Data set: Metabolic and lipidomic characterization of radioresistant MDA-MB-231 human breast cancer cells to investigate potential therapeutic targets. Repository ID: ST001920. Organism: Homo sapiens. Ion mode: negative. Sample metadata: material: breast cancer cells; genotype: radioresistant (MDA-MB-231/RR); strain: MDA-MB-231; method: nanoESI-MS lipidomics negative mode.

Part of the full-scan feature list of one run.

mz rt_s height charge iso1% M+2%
818.7 63 3.1e3 - - -
1087.4 63 3.1e3 - - -
581.6 63 2.9e3 - - -
693.4 63 2.9e3 - - -
607.4 63 5.9e3 - - -
587.9 63 5.5e3 - - -
552.2 63 4.9e3 - - -
568.3 63 4.8e3 - - -
750.5 63 4.3e3 - - -
834.5 63 4.2e3 - - -
593.1 63 3.7e3 - - -
591.1 63 3.8e3 - - -
864.5 63 3.6e3 - - -
509.9 63 3.0e3 - - -
816.3 63 3.0e3 - - -
638.0 63 2.9e3 - - -
844.3 63 2.7e3 - - -
592.1 63 4.9e3 - - -
759.1 63 4.0e3 - - -
751.6 63 3.4e3 - - -
887.6 63 6.4e3 - - -
550.2 63 4.8e3 - - -
632.1 63 4.5e3 1 51 -
1038.6 63 3.5e3 - - -
846.6 63 3.0e3 - - -
863.6 63 4.3e3 - - -
758.1 63 4.2e3 - - -
1014.7 63 3.3e3 - - -
596.2 63 6.3e3 - - -
592.3 63 5.6e3 - - -
558.4 63 5.6e3 - - -
719.6 63 4.5e3 - - -
1041.6 63 3.2e3 - - -
1059.9 63 3.0e3 - - -
612.1 64 6.9e3 - - -
809.3 64 5.0e3 - - -
551.2 64 3.7e3 - - -
764.4 64 3.4e3 - - -
775.4 64 3.1e3 - - -
533.1 64 3.0e3 - - -
1038.8 64 2.9e3 - - -
745.6 64 2.8e3 - - -
1012.6 64 2.7e3 - - -
556.9 64 5.5e3 - - -
863.6 64 5.2e3 - - -
615.5 64 4.1e3 - - -
835.0 64 3.2e3 - - -
598.3 64 3.0e3 - - -
790.4 64 5.9e3 - - -
595.7 64 5.6e3 - - -
549.3 64 3.6e3 - - -
832.4 64 3.4e3 - - -
746.5 64 3.3e3 - - -
1066.1 64 2.9e3 - - -
627.2 64 2.7e3 - - -
618.2 64 2.7e3 - - -
722.6 64 3.2e3 - - -
601.1 64 2.8e3 - - -
718.6 64 6.9e3 - - -
716.5 64 3.0e3 1 47 -
539.0 64 6.7e3 1 43 -
887.6 64 6.0e3 1 57 -
556.7 64 5.1e3 - - -
749.6 64 3.8e3 - - -
776.6 64 3.5e3 1 57 -
589.5 64 2.7e3 - - -
511.1 64 4.8e3 - - -
1063.5 64 3.5e3 - - -
593.1 64 3.5e3 - - -
1054.7 64 2.9e3 - - -
637.1 64 2.7e3 - - -
609.7 65 4.9e3 - - -
833.5 65 4.2e3 - - -
766.6 65 4.1e3 1 65 -
633.1 65 4.1e3 - - -
793.4 65 2.8e3 - - -
761.2 65 5.2e3 - - -
597.2 65 4.5e3 - - -
783.9 65 4.4e3 - - -
1065.1 65 3.9e3 - - -
632.3 65 3.6e3 - - -
1042.4 65 3.0e3 - - -
1063.6 65 2.9e3 - - -
642.1 65 2.9e3 1 57 -
719.6 65 4.9e3 - - -
581.2 65 3.9e3 - - -
764.5 65 3.2e3 - - -
1038.2 65 2.9e3 - - -
889.5 65 2.8e3 - - -
616.4 65 4.7e3 - - -
534.2 65 4.1e3 - - -
1067.7 65 3.7e3 - - -
587.8 65 6.0e3 - - -
718.6 65 5.4e3 - - -
748.9 65 4.3e3 - - -
722.5 65 3.9e3 1 47 -
883.6 65 3.0e3 - - -
624.2 65 2.9e3 - - -
622.1 65 2.9e3 - - -
578.4 65 5.4e3 - - -
864.7 65 3.7e3 - - -
593.6 65 3.6e3 - - -
1040.3 65 3.6e3 - - -
1063.5 65 3.3e3 - - -
626.1 65 2.9e3 - - -
569.2 65 2.9e3 - - -
819.5 65 4.0e3 - - -
774.5 65 3.7e3 - - -
618.2 65 2.9e3 - - -
639.2 65 2.8e3 - - -
509.1 65 6.2e3 - - -
806.9 65 5.3e3 - - -
507.1 65 2.7e3 - - -
613.1 66 6.2e3 - - -
759.6 66 6.1e3 - - -
566.8 66 4.5e3 - - -
762.0 66 4.4e3 - - -
591.1 66 3.7e3 - - -
552.1 66 3.7e3 - - -
1014.5 66 2.9e3 - - -
596.8 66 2.8e3 - - -
758.2 66 5.1e3 - - -
568.2 66 4.4e3 - - -
508.7 66 4.4e3 - - -
835.5 66 4.2e3 - - -
595.9 66 4.1e3 - - -
576.1 66 3.9e3 - - -
1064.9 66 3.6e3 - - -
548.2 66 2.9e3 - - -
762.4 66 5.1e3 - - -
758.2 66 5.1e3 - - -
568.4 66 4.5e3 - - -
632.5 66 4.4e3 - - -
604.8 66 3.1e3 - - -
785.1 66 7.3e3 - - -
539.3 66 6.6e3 - - -
1040.6 66 3.7e3 - - -
887.8 66 3.6e3 - - -
719.7 66 2.9e3 - - -
640.2 66 2.9e3 - - -
600.0 66 3.9e3 - - -
633.1 66 3.5e3 - - -
720.6 66 3.0e3 - - -
818.4 66 5.4e3 - - -
607.8 66 5.2e3 - - -
1062.2 66 3.3e3 - - -
1039.5 66 3.3e3 - - -
1062.5 66 3.2e3 - - -
597.5 66 3.2e3 - - -
634.9 66 2.9e3 - - -
606.9 66 6.9e3 - - -
599.9 66 3.7e3 - - -
775.6 66 3.4e3 - - -
1038.1 66 3.2e3 - - -
556.9 67 5.2e3 - - -
551.1 67 4.5e3 - - -
588.9 67 4.4e3 - - -
630.7 67 4.1e3 - - -
836.5 67 3.8e3 1 64 -
774.7 67 3.6e3 - - -
773.6 67 3.2e3 - - -
523.2 67 2.7e3 - - -
594.7 67 4.1e3 - - -
1041.6 67 3.5e3 - - -
744.6 67 3.2e3 - - -
552.5 67 2.9e3 - - -
639.5 67 2.7e3 - - -
568.1 67 4.4e3 - - -
806.1 67 3.9e3 - - -
580.3 67 4.7e3 - - -
580.5 67 4.3e3 - - -
844.4 67 3.3e3 - - -
599.1 67 3.3e3 - - -
820.5 67 3.2e3 - - -
635.3 67 2.9e3 - - -
767.6 67 2.7e3 - - -
592.2 67 5.9e3 - - -
718.7 67 4.8e3 - - -
1066.4 67 3.6e3 1 78 -
578.8 67 3.4e3 - - -
1061.6 67 2.8e3 - - -
535.9 67 7.1e3 - - -
886.5 67 5.8e3 - - -
549.4 67 3.4e3 - - -
568.5 67 3.3e3 - - -
805.1 67 3.2e3 - - -
1012.4 67 2.7e3 - - -
534.5 67 6.9e3 - - -
834.4 67 5.7e3 - - -
1066.6 67 4.5e3 1 63 -
631.0 67 4.2e3 - - -
605.1 67 3.3e3 - - -
831.3 67 3.0e3 - - -
512.0 67 2.7e3 - - -
578.3 67 6.2e3 - - -
567.0 67 5.6e3 - - -
588.1 67 5.1e3 - - -
591.1 67 3.8e3 - - -
540.1 67 3.4e3 - - -
771.6 67 3.0e3 - - -
